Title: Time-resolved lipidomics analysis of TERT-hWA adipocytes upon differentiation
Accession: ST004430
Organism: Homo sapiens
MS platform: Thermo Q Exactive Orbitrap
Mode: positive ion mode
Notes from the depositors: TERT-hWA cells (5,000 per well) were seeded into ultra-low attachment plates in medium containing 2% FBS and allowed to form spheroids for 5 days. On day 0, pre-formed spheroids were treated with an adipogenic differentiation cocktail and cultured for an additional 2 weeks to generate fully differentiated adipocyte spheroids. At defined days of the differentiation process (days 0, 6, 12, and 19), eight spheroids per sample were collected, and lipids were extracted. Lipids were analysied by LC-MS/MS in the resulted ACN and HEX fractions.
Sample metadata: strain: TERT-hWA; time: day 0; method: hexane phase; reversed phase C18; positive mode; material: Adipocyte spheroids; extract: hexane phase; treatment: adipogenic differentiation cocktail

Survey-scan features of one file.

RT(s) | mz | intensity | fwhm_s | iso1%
746 | 615.497 | 1.5e5 | 19 | 40
746 | 544.475 | 5.1e4 | 11 | -
746 | 268.155 | 5.1e4 | 115 | -
746 | 337.235 | 4.5e4 | 112 | -
746 | 448.351 | 4.0e4 | 51 | -
746 | 611.545 | 3.9e4 | 11 | -
746 | 368.872 | 3.8e4 | 35 | -
746 | 480.159 | 3.8e4 | 51 | -
746 | 431.239 | 3.7e4 | 32 | -
746 | 625.850 | 3.4e4 | 16 | -
748 | 551.390 | 8.2e4 | 13 | -
748 | 267.121 | 7.1e4 | 120 | -
748 | 323.147 | 5.0e4 | 120 | -
748 | 574.542 | 4.6e4 | 11 | -
748 | 393.288 | 3.2e4 | 16 | -
751 | 590.398 | 7.9e4 | 501 | -
751 | 327.178 | 5.0e4 | 139 | -
751 | 326.254 | 3.7e4 | 43 | -
754 | 694.563 | 2.0e5 | 13 | 54
754 | 414.184 | 1.6e5 | 586 | -
754 | 553.460 | 1.5e5 | 13 | 43
754 | 545.458 | 1.4e5 | 13 | -
756 | 455.314 | 4.3e4 | 40 | -
759 | 797.512 | 7.8e4 | 21 | -
759 | 792.557 | 6.5e4 | 19 | -
759 | 267.158 | 5.4e4 | 118 | -
759 | 283.116 | 3.9e4 | 51 | -
759 | 830.808 | 3.8e4 | 32 | -
759 | 845.800 | 3.6e4 | 21 | -
759 | 406.330 | 3.6e4 | 107 | -
762 | 299.147 | 6.4e4 | 120 | -
762 | 295.152 | 6.1e4 | 120 | -
762 | 551.552 | 5.7e4 | 11 | -
762 | 399.178 | 5.1e4 | 120 | -
762 | 309.131 | 4.3e4 | 51 | -
762 | 541.450 | 3.8e4 | 11 | -
762 | 476.906 | 3.8e4 | 40 | -
762 | 330.170 | 3.3e4 | 19 | -
764 | 372.136 | 1.7e5 | 378 | -
764 | 341.158 | 6.5e4 | 118 | -
764 | 820.588 | 5.7e4 | 29 | -
764 | 283.153 | 5.2e4 | 112 | -
764 | 326.269 | 4.3e4 | 51 | -
764 | 553.198 | 4.2e4 | 123 | -
764 | 373.070 | 4.0e4 | 37 | -
764 | 296.243 | 4.0e4 | 27 | -
764 | 343.173 | 4.0e4 | 59 | -
764 | 335.175 | 3.6e4 | 24 | -
767 | 416.374 | 1.8e5 | 431 | -
767 | 438.349 | 8.1e4 | 274 | -
767 | 334.223 | 6.0e4 | 131 | -
767 | 364.234 | 4.6e4 | 112 | -
767 | 546.547 | 4.2e4 | 16 | -
767 | 333.000 | 3.7e4 | 32 | -
767 | 292.864 | 3.3e4 | 32 | -
767 | 288.922 | 3.1e4 | 21 | -
770 | 678.528 | 1.7e5 | 13 | -
770 | 299.258 | 1.3e5 | 16 | -
770 | 1000.818 | 1.0e5 | 13 | 81
770 | 346.333 | 9.9e4 | 11 | -
770 | 588.558 | 8.7e4 | 11 | -
770 | 740.641 | 7.7e4 | 13 | -
770 | 654.547 | 7.6e4 | 11 | -
770 | 625.508 | 7.6e4 | 16 | -
770 | 759.535 | 5.2e4 | 11 | -
770 | 408.918 | 4.6e4 | 123 | -
770 | 268.176 | 4.4e4 | 54 | -
770 | 281.136 | 4.0e4 | 93 | -
772 | 597.487 | 1.4e5 | 13 | -
772 | 733.538 | 9.7e4 | 16 | -
772 | 448.291 | 5.7e4 | 212 | -
772 | 269.075 | 4.9e4 | 112 | -
772 | 317.136 | 4.2e4 | 59 | -
772 | 381.189 | 4.1e4 | 104 | -
772 | 297.169 | 3.1e4 | 16 | -
775 | 283.226 | 4.3e4 | 117 | -
775 | 352.233 | 4.0e4 | 56 | -
775 | 295.116 | 4.0e4 | 104 | -
775 | 265.180 | 3.7e4 | 59 | -
780 | 325.199 | 4.7e4 | 128 | -
783 | 332.916 | 7.4e4 | 578 | -
783 | 468.891 | 5.6e4 | 490 | -
783 | 316.212 | 5.0e4 | 212 | -
783 | 384.348 | 4.9e4 | 62 | -
783 | 328.321 | 4.4e4 | 123 | -
786 | 1083.931 | 1.6e5 | 13 | 56
786 | 1099.902 | 1.1e5 | 16 | 76
786 | 944.738 | 1.0e5 | 32 | -
786 | 569.480 | 1.0e5 | 27 | -
786 | 488.504 | 9.9e4 | 24 | -
786 | 601.472 | 7.1e4 | 27 | -
786 | 312.253 | 5.6e4 | 128 | -
786 | 400.233 | 4.7e4 | 139 | -
786 | 355.281 | 4.5e4 | 24 | -
786 | 420.968 | 4.3e4 | 29 | -
788 | 604.565 | 1.7e5 | 16 | -
788 | 618.544 | 1.5e5 | 19 | 48
788 | 470.812 | 7.2e4 | 75 | -
788 | 640.835 | 6.3e4 | 578 | -
788 | 258.207 | 6.2e4 | 53 | -
788 | 272.259 | 5.8e4 | 357 | -
788 | 327.382 | 4.9e4 | 53 | -
788 | 309.283 | 4.7e4 | 27 | -
788 | 300.181 | 4.6e4 | 134 | -
791 | 359.205 | 1.8e5 | 375 | -
791 | 781.517 | 1.5e5 | 13 | -
791 | 776.561 | 1.5e5 | 11 | -
791 | 752.792 | 8.7e4 | 316 | -
791 | 664.588 | 8.0e4 | 16 | -
791 | 402.825 | 7.8e4 | 573 | -
791 | 1032.773 | 7.4e4 | 86 | -
791 | 820.779 | 6.0e4 | 592 | -
791 | 495.834 | 6.0e4 | 38 | -
791 | 536.804 | 5.9e4 | 573 | -
791 | 702.537 | 5.7e4 | 145 | -
791 | 830.809 | 5.7e4 | 212 | -
791 | 284.994 | 5.6e4 | 70 | -
791 | 399.251 | 4.3e4 | 24 | -
794 | 786.253 | 1.6e5 | 8 | -
794 | 682.807 | 1.4e5 | 951 | -
794 | 623.502 | 1.4e5 | 27 | 56
794 | 393.289 | 1.3e5 | 24 | -
794 | 514.876 | 6.8e4 | 570 | -
794 | 295.942 | 5.0e4 | 13 | -
794 | 274.171 | 4.3e4 | 21 | -
794 | 322.295 | 4.2e4 | 43 | -
796 | 943.737 | 1.5e5 | 22 | -
796 | 828.811 | 1.5e5 | 578 | -
796 | 886.769 | 8.1e4 | 634 | -
796 | 400.828 | 6.1e4 | 584 | -
796 | 388.255 | 5.8e4 | 539 | -
796 | 271.190 | 4.6e4 | 54 | -
796 | 455.314 | 4.5e4 | 67 | -
796 | 954.758 | 4.5e4 | 32 | -
799 | 727.470 | 8.6e4 | 11 | -
799 | 454.294 | 8.3e4 | 573 | -
799 | 613.184 | 5.0e4 | 86 | -
799 | 429.320 | 3.9e4 | 32 | -
802 | 594.510 | 1.8e5 | 13 | -
802 | 600.468 | 1.8e5 | 51 | -
802 | 615.438 | 8.5e4 | 11 | -
802 | 622.542 | 8.0e4 | 13 | -
802 | 572.848 | 7.4e4 | 188 | -
802 | 538.164 | 4.8e4 | 19 | -
802 | 286.202 | 4.6e4 | 62 | -
804 | 739.433 | 1.9e5 | 14 | -
804 | 776.533 | 8.2e4 | 11 | -
804 | 278.132 | 4.7e4 | 27 | -
804 | 672.525 | 4.1e4 | 14 | -
807 | 766.579 | 1.6e5 | 14 | -
807 | 639.660 | 5.5e4 | 14 | -
807 | 364.234 | 5.0e4 | 51 | -
807 | 350.218 | 4.4e4 | 196 | -
807 | 845.801 | 3.9e4 | 43 | -
807 | 330.170 | 3.6e4 | 35 | -
810 | 652.673 | 1.3e5 | 16 | 50
810 | 659.501 | 1.2e5 | 16 | 39
810 | 759.476 | 1.1e5 | 11 | -
810 | 277.142 | 4.2e4 | 54 | -
810 | 304.212 | 4.1e4 | 57 | -
810 | 253.216 | 4.0e4 | 30 | -
813 | 596.610 | 8.6e4 | 16 | -
813 | 767.619 | 5.6e4 | 27 | -
813 | 378.358 | 4.8e4 | 97 | -
813 | 339.289 | 4.1e4 | 22 | -
813 | 316.175 | 3.7e4 | 16 | -
815 | 683.503 | 1.1e5 | 14 | -
815 | 385.154 | 5.3e4 | 204 | -
815 | 359.254 | 4.8e4 | 51 | -
815 | 335.175 | 4.6e4 | 54 | -
815 | 377.327 | 4.2e4 | 57 | -
818 | 633.486 | 1.3e5 | 16 | -
818 | 337.235 | 5.4e4 | 54 | -
821 | 783.534 | 7.8e4 | 16 | -
821 | 310.223 | 4.5e4 | 89 | -
821 | 326.269 | 4.1e4 | 67 | -
823 | 583.450 | 9.0e4 | 16 | -
823 | 778.578 | 8.4e4 | 16 | -
823 | 586.541 | 7.3e4 | 11 | -
823 | 502.520 | 4.6e4 | 11 | -
823 | 420.969 | 3.5e4 | 19 | -
826 | 269.075 | 5.1e4 | 51 | -
826 | 367.173 | 4.0e4 | 54 | -
826 | 373.140 | 3.9e4 | 38 | -
826 | 495.834 | 3.9e4 | 24 | -
829 | 258.170 | 4.9e4 | 196 | -
829 | 261.131 | 4.3e4 | 38 | -
829 | 355.281 | 4.3e4 | 32 | -
829 | 295.116 | 4.3e4 | 40 | -
831 | 726.287 | 1.8e5 | 13 | 66
831 | 476.906 | 4.0e4 | 38 | -
831 | 421.889 | 3.7e4 | 32 | -
834 | 575.317 | 1.3e5 | 13 | -
834 | 682.488 | 5.2e4 | 48 | -
837 | 710.518 | 5.4e4 | 57 | -
837 | 322.296 | 3.5e4 | 22 | -
840 | 309.168 | 3.8e4 | 35 | -
840 | 297.169 | 3.6e4 | 43 | -
840 | 279.180 | 3.6e4 | 27 | -
842 | 668.596 | 1.4e5 | 22 | 48
842 | 646.615 | 9.8e4 | 24 | 44
842 | 268.155 | 6.0e4 | 442 | -
842 | 417.378 | 4.9e4 | 132 | -
842 | 381.189 | 4.5e4 | 62 | -
842 | 406.330 | 4.2e4 | 19 | -
842 | 488.956 | 4.0e4 | 30 | -
845 | 352.234 | 3.9e4 | 57 | -
845 | 383.169 | 3.5e4 | 22 | -
848 | 804.594 | 1.7e5 | 11 | 60
848 | 797.628 | 1.4e5 | 21 | 53
848 | 792.672 | 1.0e5 | 30 | 55
848 | 781.518 | 8.6e4 | 11 | -
848 | 776.563 | 8.6e4 | 11 | -
848 | 317.136 | 4.8e4 | 54 | -
850 | 322.223 | 5.0e4 | 293 | -
850 | 305.252 | 4.2e4 | 19 | -
850 | 274.171 | 4.2e4 | 38 | -
850 | 352.984 | 3.7e4 | 16 | -
850 | 336.238 | 3.7e4 | 16 | -
853 | 669.544 | 7.8e4 | 11 | -
853 | 664.589 | 5.8e4 | 16 | -
853 | 312.253 | 3.6e4 | 21 | -
856 | 771.612 | 5.1e4 | 13 | -
856 | 766.657 | 4.1e4 | 16 | -
858 | 258.207 | 3.6e4 | 19 | -
861 | 783.533 | 1.5e5 | 11 | -
861 | 799.508 | 9.5e4 | 13 | -
861 | 489.877 | 5.4e4 | 27 | -
861 | 456.231 | 5.2e4 | 362 | -
864 | 594.582 | 1.4e5 | 16 | -
864 | 642.582 | 1.3e5 | 14 | -
864 | 616.565 | 1.3e5 | 16 | -
864 | 620.597 | 9.8e4 | 14 | -
864 | 399.179 | 7.4e4 | 439 | -
864 | 300.181 | 5.9e4 | 132 | -
864 | 281.136 | 4.2e4 | 49 | -
864 | 776.806 | 4.1e4 | 16 | -
864 | 845.801 | 4.1e4 | 27 | -
864 | 302.233 | 3.5e4 | 27 | -
866 | 648.390 | 9.0e4 | 11 | -
866 | 648.536 | 7.2e4 | 11 | -
866 | 393.288 | 6.7e4 | 46 | -
866 | 283.190 | 5.8e4 | 222 | -
866 | 560.421 | 5.8e4 | 11 | -
866 | 306.191 | 5.4e4 | 260 | -
866 | 1032.774 | 5.3e4 | 113 | -
866 | 710.518 | 5.0e4 | 22 | -
866 | 536.879 | 4.9e4 | 19 | -
866 | 332.999 | 4.7e4 | 51 | -
866 | 513.372 | 4.5e4 | 110 | -
866 | 327.382 | 4.4e4 | 118 | -
866 | 495.834 | 4.2e4 | 27 | -
869 | 544.473 | 1.9e5 | 14 | 43
869 | 271.033 | 7.4e4 | 217 | -
869 | 465.378 | 6.9e4 | 290 | -
869 | 479.394 | 6.1e4 | 27 | -
869 | 682.489 | 5.1e4 | 54 | -
869 | 538.165 | 4.9e4 | 132 | -
869 | 332.006 | 4.8e4 | 57 | -
869 | 276.119 | 4.7e4 | 67 | -
869 | 283.175 | 4.6e4 | 41 | -
869 | 316.176 | 4.6e4 | 59 | -
869 | 278.132 | 4.2e4 | 129 | -
869 | 488.956 | 3.6e4 | 19 | -
872 | 750.560 | 9.7e4 | 108 | 65
872 | 572.504 | 9.1e4 | 11 | -
872 | 276.217 | 5.0e4 | 169 | -
872 | 402.358 | 5.0e4 | 191 | -
872 | 635.881 | 4.8e4 | 81 | -
872 | 476.906 | 4.8e4 | 30 | -
872 | 702.537 | 4.6e4 | 153 | -
872 | 625.849 | 4.5e4 | 38 | -
872 | 736.543 | 4.4e4 | 35 | -
875 | 604.566 | 5.1e4 | 11 | -
875 | 320.243 | 3.8e4 | 19 | -
877 | 656.597 | 8.3e4 | 11 | -
877 | 634.614 | 7.2e4 | 11 | -
877 | 286.202 | 4.5e4 | 43 | -
877 | 274.172 | 3.7e4 | 43 | -
880 | 851.561 | 1.9e5 | 14 | -
880 | 889.518 | 1.7e5 | 14 | -
880 | 429.319 | 4.0e4 | 38 | -
883 | 352.983 | 3.7e4 | 24 | -
885 | 255.121 | 3.9e4 | 35 | -
888 | 792.593 | 1.6e5 | 13 | 65
891 | 462.147 | 5.6e4 | 162 | -
891 | 318.228 | 5.2e4 | 314 | -
891 | 427.847 | 4.3e4 | 94 | -
891 | 271.190 | 4.3e4 | 102 | -
896 | 276.120 | 3.6e4 | 21 | -
899 | 800.306 | 8.2e4 | 13 | -
899 | 334.223 | 5.3e4 | 220 | -
899 | 377.327 | 5.0e4 | 43 | -
902 | 640.589 | 2.0e5 | 16 | 39
904 | 694.720 | 8.6e4 | 19 | -
904 | 631.555 | 6.8e4 | 11 | -
904 | 304.212 | 4.5e4 | 48 | -
904 | 276.181 | 4.5e4 | 43 | -
904 | 297.169 | 4.4e4 | 94 | -
907 | 399.250 | 4.7e4 | 19 | -
907 | 480.159 | 4.5e4 | 29 | -
910 | 954.757 | 4.4e4 | 144 | -
912 | 614.573 | 7.3e4 | 13 | -
912 | 635.880 | 4.6e4 | 59 | -
915 | 352.234 | 4.8e4 | 70 | -
915 | 253.216 | 4.6e4 | 139 | -
915 | 448.292 | 4.4e4 | 43 | -
917 | 367.227 | 1.8e5 | 13 | -
917 | 849.547 | 1.8e5 | 13 | 63
917 | 950.667 | 1.1e5 | 13 | -
917 | 927.592 | 9.1e4 | 13 | -
917 | 686.586 | 7.8e4 | 11 | -
917 | 772.646 | 7.2e4 | 11 | -
917 | 630.620 | 7.1e4 | 11 | -
917 | 489.395 | 6.7e4 | 11 | -
917 | 905.610 | 4.4e4 | 16 | -
917 | 688.201 | 4.2e4 | 37 | -
920 | 316.176 | 4.5e4 | 24 | -
920 | 258.207 | 4.0e4 | 13 | -
920 | 601.473 | 3.9e4 | 30 | -
923 | 593.434 | 1.4e5 | 11 | -
923 | 257.100 | 4.3e4 | 159 | -
923 | 305.246 | 4.2e4 | 43 | -
925 | 529.463 | 6.4e4 | 21 | -
925 | 352.984 | 3.9e4 | 27 | -
928 | 672.526 | 4.5e4 | 43 | -
931 | 538.801 | 4.8e4 | 139 | -
931 | 799.644 | 4.6e4 | 11 | -
931 | 341.195 | 3.6e4 | 43 | -
933 | 799.508 | 1.5e5 | 14 | 51
933 | 779.581 | 1.2e5 | 16 | -
933 | 389.346 | 4.8e4 | 301 | -
939 | 286.202 | 4.6e4 | 24 | -
942 | 660.570 | 5.8e4 | 11 | -
944 | 604.603 | 6.9e4 | 11 | -
944 | 320.244 | 4.5e4 | 43 | -
944 | 300.254 | 4.5e4 | 62 | -
944 | 293.210 | 4.1e4 | 22 | -
944 | 330.170 | 3.9e4 | 32 | -
947 | 489.395 | 1.3e5 | 19 | -
947 | 490.402 | 1.0e5 | 16 | -
947 | 672.623 | 6.6e4 | 16 | -
947 | 606.788 | 4.6e4 | 104 | -
947 | 803.545 | 4.0e4 | 24 | -
947 | 353.157 | 3.7e4 | 19 | -
950 | 338.269 | 4.4e4 | 51 | -
953 | 826.657 | 1.6e5 | 13 | 58
953 | 819.555 | 1.3e5 | 11 | -
955 | 400.903 | 5.6e4 | 568 | -
955 | 276.181 | 5.3e4 | 62 | -
955 | 255.121 | 4.6e4 | 104 | -
955 | 272.942 | 3.9e4 | 43 | -
955 | 384.348 | 3.7e4 | 38 | -
958 | 481.332 | 1.5e5 | 13 | -
958 | 789.580 | 1.3e5 | 13 | 64
958 | 768.651 | 8.4e4 | 35 | -
958 | 782.667 | 6.9e4 | 11 | -
958 | 852.744 | 6.9e4 | 11 | -
958 | 926.667 | 6.9e4 | 11 | -
958 | 427.246 | 4.4e4 | 91 | -
963 | 806.610 | 1.2e5 | 13 | 56
963 | 563.822 | 4.1e4 | 48 | -
963 | 556.944 | 3.4e4 | 21 | -
966 | 427.847 | 4.3e4 | 112 | -
966 | 274.171 | 4.2e4 | 48 | -
969 | 352.234 | 4.5e4 | 32 | -
971 | 300.181 | 5.2e4 | 163 | -
971 | 343.173 | 4.8e4 | 201 | -
971 | 327.382 | 4.5e4 | 32 | -
974 | 420.260 | 4.4e4 | 104 | -
976 | 834.641 | 1.9e5 | 13 | 52
976 | 839.596 | 1.2e5 | 13 | -
976 | 855.570 | 1.1e5 | 13 | -
976 | 646.612 | 7.4e4 | 11 | -
976 | 624.629 | 6.0e4 | 11 | -
976 | 283.116 | 5.3e4 | 214 | -
976 | 888.767 | 4.3e4 | 75 | -
976 | 845.800 | 4.0e4 | 29 | -
979 | 309.168 | 4.8e4 | 104 | -
982 | 636.630 | 1.7e5 | 16 | 39
982 | 269.075 | 5.5e4 | 155 | -
982 | 397.184 | 4.9e4 | 142 | -
982 | 274.189 | 4.0e4 | 24 | -
982 | 353.194 | 3.9e4 | 37 | -
984 | 884.621 | 1.2e5 | 11 | -
984 | 889.576 | 8.4e4 | 11 | -
984 | 545.458 | 7.9e4 | 16 | -
987 | 685.518 | 1.6e5 | 16 | 41
987 | 692.620 | 1.3e5 | 16 | 50
987 | 943.586 | 8.4e4 | 11 | -
987 | 455.314 | 5.1e4 | 142 | -
990 | 938.631 | 7.3e4 | 11 | -
990 | 409.272 | 6.7e4 | 228 | -
992 | 375.215 | 4.7e4 | 37 | -
992 | 803.545 | 3.7e4 | 32 | -
995 | 647.559 | 1.5e5 | 13 | -
995 | 642.604 | 6.7e4 | 11 | -
995 | 381.341 | 4.6e4 | 27 | -
998 | 924.652 | 6.4e4 | 11 | -
998 | 495.835 | 4.3e4 | 40 | -
